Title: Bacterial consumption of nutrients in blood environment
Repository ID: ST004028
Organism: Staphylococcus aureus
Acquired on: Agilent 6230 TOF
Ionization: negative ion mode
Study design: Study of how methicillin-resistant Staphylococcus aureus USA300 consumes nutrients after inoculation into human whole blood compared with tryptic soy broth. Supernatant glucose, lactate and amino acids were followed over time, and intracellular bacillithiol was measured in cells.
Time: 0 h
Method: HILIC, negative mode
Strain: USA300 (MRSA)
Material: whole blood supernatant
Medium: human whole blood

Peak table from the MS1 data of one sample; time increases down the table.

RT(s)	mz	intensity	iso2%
623	144.922	2.3e4	-
623	145.971	2.2e4	-
623	240.088	1.4e4	-
623	211.082	1.1e4	-
623	182.987	9.9e3	-
623	522.322	7.1e3	-
623	644.771	6.2e3	-
625	495.302	1.6e4	-
625	1065.926	9.3e3	-
625	642.768	8.8e3	-
625	1022.634	8.4e3	-
625	778.741	7.9e3	-
625	794.719	6.8e3	-
625	780.741	6.6e3	-
625	293.048	6.2e3	-
626	351.092	8.2e3	-
626	933.596	6.8e3	-
626	846.726	6.2e3	-
627	132.918	1.2e4	-
628	406.855	1.1e4	-
629	1021.608	1.1e4	-
629	497.302	7.2e3	-
630	626.791	1.2e4	-
630	297.099	8.8e3	-
630	544.830	6.5e3	-
631	297.150	1.5e4	-
631	338.867	1.1e4	-
631	226.048	9.7e3	-
631	558.804	9.6e3	-
631	172.950	8.2e3	-
631	211.079	7.9e3	-
631	214.958	7.3e3	-
631	300.072	6.4e3	-
632	186.917	1.2e4	-
633	393.170	6.6e3	-
634	325.056	8.8e3	-
634	296.974	7.0e3	-
636	269.085	3.5e4	-
636	332.992	1.4e4	-
636	271.077	9.6e3	-
636	856.750	7.2e3	-
637	248.039	7.5e3	-
637	225.062	7.2e3	-
638	266.934	1.0e4	-
638	638.818	6.9e3	-
639	378.102	2.9e4	-
639	264.107	7.5e3	-
639	251.097	7.2e3	-
639	193.080	6.3e3	-
640	223.074	1.9e4	-
641	310.114	1.3e4	-
641	307.066	9.4e3	-
641	250.965	6.4e3	-
642	484.869	2.6e4	-
642	264.109	8.3e3	-
643	704.804	1.3e4	40
643	696.778	6.6e3	-
644	262.908	7.3e3	-
644	253.031	6.5e3	-
644	521.913	6.2e3	-
645	213.943	2.3e4	-
645	220.941	1.8e4	-
645	254.904	1.4e4	-
646	694.777	1.0e4	-
647	90.129	1.3e4	-
647	409.182	9.6e3	-
647	628.793	7.2e3	-
647	502.845	6.2e3	-
648	474.842	1.1e4	-
648	764.764	6.4e3	-
649	626.298	1.2e4	-
649	364.873	9.4e3	-
649	182.989	9.4e3	-
649	762.764	8.8e3	-
649	302.001	7.1e3	-
649	286.949	6.3e3	-
650	322.893	1.3e4	-
650	251.099	7.6e3	-
650	272.082	7.6e3	-
650	326.187	6.5e3	-
651	552.857	2.1e4	-
651	339.221	1.6e4	-
651	198.949	1.0e4	-
652	365.095	1.4e4	-
652	297.146	1.4e4	-
652	313.089	9.0e3	-
653	301.064	1.2e4	-
653	476.842	6.2e3	-
655	339.224	1.7e4	-
655	188.913	7.5e3	-
656	250.964	6.8e3	-
656	256.902	6.4e3	-
657	580.311	1.7e4	-
657	296.978	8.3e3	-
657	242.024	6.4e3	-
658	283.008	1.1e4	-
658	226.047	1.1e4	-
658	219.940	8.3e3	-
660	370.088	2.9e4	-
660	264.109	1.5e4	-
